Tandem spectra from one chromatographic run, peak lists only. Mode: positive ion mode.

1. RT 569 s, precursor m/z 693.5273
MZ = { 693.5308, 691.5227, 685.5292, 381.1083, 353.0795, 351.2153, 309.2817, 175.1400, 173.1542, 115.1102 };
rel_int = { 100, 8, 7, 30, 9, 7, 8, 8, 8, 7 };

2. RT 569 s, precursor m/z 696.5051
MZ = { 696.5131, 694.5305, 694.0345, 693.5316, 685.5131, 685.0164, 381.1111, 353.0736, 337.1030, 173.1556 };
rel_int = { 59, 30, 64, 100, 13, 12, 14, 11, 13, 28 };

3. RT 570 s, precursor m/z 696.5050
MZ = { 696.5121, 694.5345, 694.0314, 693.5305, 685.5226, 381.1078, 365.1376, 231.1944, 173.1510, 115.1108 };
rel_int = { 57, 44, 67, 100, 8, 15, 7, 8, 7, 6 };

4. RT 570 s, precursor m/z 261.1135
MZ = { 259.0917, 246.1442, 227.2001, 207.1408, 205.0754, 139.0702, 135.1141, 134.9986, 107.9696 };
rel_int = { 96, 92, 100, 92, 73, 73, 73, 81, 65 };

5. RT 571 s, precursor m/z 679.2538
MZ = { 367.1428, 366.1372, 365.1349, 338.1060, 337.1037 };
rel_int = { 3, 29, 100, 13, 54 };

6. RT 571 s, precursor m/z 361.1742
MZ = { 165.0773, 164.0777, 163.9578, 163.0747, 163.0350, 129.9916, 127.0749, 106.0353, 105.0331, 79.1043 };
rel_int = { 3, 17, 2, 100, 2, 2, 2, 5, 46, 2 };

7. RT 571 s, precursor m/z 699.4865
MZ = { 699.4939, 697.5182, 697.0123, 696.5101, 696.0057, 360.1784, 343.1518, 173.1521, 163.0750, 117.0893 };
rel_int = { 37, 27, 83, 100, 82, 10, 20, 10, 17, 9 };

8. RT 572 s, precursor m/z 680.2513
MZ = { 367.1372, 366.1363, 365.1346, 338.1075, 337.1038, 233.1766 };
rel_int = { 6, 28, 100, 15, 60, 3 };

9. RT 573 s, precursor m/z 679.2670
MZ = { 367.1395, 366.1371, 365.1350, 339.1088, 338.1086, 337.1033, 283.2580, 157.1263 };
rel_int = { 4, 22, 100, 2, 12, 54, 2, 2 };

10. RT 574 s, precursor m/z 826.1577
MZ = { 826.1548, 823.6306, 365.1394, 337.1010, 324.2965, 323.2942, 231.1899, 227.1983, 173.1513, 115.1122 };
rel_int = { 100, 14, 21, 17, 18, 15, 23, 13, 28, 11 };

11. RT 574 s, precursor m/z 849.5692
MZ = { 849.5720, 847.6312, 846.6932, 846.6218, 723.4132, 366.1317, 365.1330, 342.2709, 283.2610, 124.0826 };
rel_int = { 100, 12, 11, 16, 13, 13, 15, 14, 39, 11 };

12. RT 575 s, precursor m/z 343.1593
MZ = { 341.1170, 309.2404, 239.1231, 217.0750, 200.8546, 164.0772, 163.0746, 151.0750, 107.9669, 105.0325 };
rel_int = { 7, 8, 8, 9, 7, 23, 100, 9, 7, 60 };

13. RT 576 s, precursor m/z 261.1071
MZ = { 261.1103, 207.1382, 179.9579, 167.1061, 151.1090, 149.0947, 134.9970, 127.1104, 121.1020, 113.0640 };
rel_int = { 100, 6, 7, 6, 7, 8, 8, 6, 6, 12 };

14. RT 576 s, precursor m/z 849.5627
MZ = { 849.5663, 847.6177, 847.5373, 846.6168, 845.6284, 365.1367, 283.2606, 241.1964, 173.1479, 113.0683 };
rel_int = { 100, 14, 9, 9, 9, 18, 13, 8, 9, 8 };

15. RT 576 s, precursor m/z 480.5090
MZ = { 480.5117, 337.1062, 334.0450, 284.1779, 242.8791, 239.1414, 201.8673, 178.0932, 141.1121, 130.1205 };
rel_int = { 100, 12, 5, 5, 5, 5, 5, 5, 25, 5 };

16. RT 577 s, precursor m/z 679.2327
MZ = { 367.1392, 366.1368, 365.1342, 338.1061, 337.1024, 283.2591 };
rel_int = { 5, 29, 100, 12, 48, 3 };

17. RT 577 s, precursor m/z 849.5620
MZ = { 849.5667, 847.1558, 845.6389, 723.4104, 675.9784, 577.3792, 509.2995, 365.1350, 283.2679, 135.0005 };
rel_int = { 100, 16, 12, 26, 16, 14, 12, 28, 15, 15 };

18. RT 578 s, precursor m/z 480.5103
MZ = { 480.5138, 435.3582, 329.2977, 256.2610, 141.1122, 135.0030, 133.0856, 112.0844, 107.9690, 97.9086 };
rel_int = { 100, 9, 7, 9, 33, 6, 6, 6, 6, 8 };

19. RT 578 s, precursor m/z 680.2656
MZ = { 367.1428, 366.1379, 365.1352, 339.1080, 338.1083, 337.1042 };
rel_int = { 4, 19, 100, 2, 9, 45 };

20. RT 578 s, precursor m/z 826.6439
MZ = { 826.6493, 823.6639, 823.5518, 480.5076, 365.1357, 337.1059, 323.2940, 175.1313, 173.1516, 117.0918 };
rel_int = { 100, 20, 20, 35, 42, 30, 20, 30, 23, 39 };

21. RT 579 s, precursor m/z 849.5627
MZ = { 849.5651, 846.6110, 776.0912, 724.4337, 723.4454, 366.1407, 365.1352, 284.6880, 283.2599, 161.1315 };
rel_int = { 100, 16, 8, 9, 9, 13, 10, 8, 11, 8 };

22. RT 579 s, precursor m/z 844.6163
MZ = { 844.6170, 842.1571, 841.6772, 841.6124, 555.3922, 366.1353, 365.1343, 341.2679, 337.1194, 287.9714 };
rel_int = { 43, 21, 47, 23, 19, 23, 100, 30, 15, 16 };

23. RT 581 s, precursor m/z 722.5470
MZ = { 720.6273, 720.5480, 720.2232, 719.8790, 395.2469, 382.1149, 381.1077, 283.2607, 177.0898, 115.1101 };
rel_int = { 50, 32, 28, 30, 27, 34, 100, 82, 42, 28 };

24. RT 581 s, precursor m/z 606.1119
MZ = { 606.1100, 603.7933, 603.4768, 599.7682, 366.1332, 365.1316, 337.1027, 267.1550, 262.1101, 261.1062 };
rel_int = { 13, 15, 14, 13, 25, 100, 14, 14, 14, 25 };

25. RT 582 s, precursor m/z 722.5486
MZ = { 722.5477, 720.6340, 720.5456, 720.2285, 714.5214, 381.1093, 365.1334, 283.2624, 173.1534, 115.1099 };
rel_int = { 100, 16, 26, 20, 16, 58, 24, 33, 13, 23 };

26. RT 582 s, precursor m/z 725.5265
MZ = { 725.5358, 723.5524, 723.0511, 722.5502, 722.3253, 721.3140, 714.0460, 381.1067, 337.1004, 115.1107 };
rel_int = { 40, 59, 71, 100, 18, 13, 22, 26, 29, 21 };

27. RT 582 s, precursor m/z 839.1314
MZ = { 839.1371, 837.6161, 837.5654, 365.1389, 309.2788, 233.1705, 175.1306, 173.1497, 117.0901, 115.1101 };
rel_int = { 100, 16, 13, 17, 22, 13, 16, 26, 13, 22 };

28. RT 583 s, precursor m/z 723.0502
MZ = { 723.0546, 721.5385, 721.3156, 720.2104, 719.8737, 382.1053, 381.1077, 283.2642, 269.7159, 173.1536 };
rel_int = { 100, 16, 24, 8, 8, 9, 29, 15, 8, 11 };

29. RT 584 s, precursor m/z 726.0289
MZ = { 726.0327, 724.0552, 723.5566, 723.0521, 722.5522, 722.3282, 715.0416, 381.1108, 365.1311, 173.1508 };
rel_int = { 55, 26, 62, 100, 59, 14, 14, 13, 15, 31 };

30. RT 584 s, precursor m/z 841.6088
MZ = { 839.6436, 839.1387, 838.6335, 830.1191, 495.5261, 365.1373, 233.1772, 174.1557, 173.1497, 117.0894 };
rel_int = { 49, 100, 58, 15, 11, 31, 14, 13, 16, 11 };

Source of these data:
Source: Homo sapiens
Instrument: maXis
Material: skin swab
Project: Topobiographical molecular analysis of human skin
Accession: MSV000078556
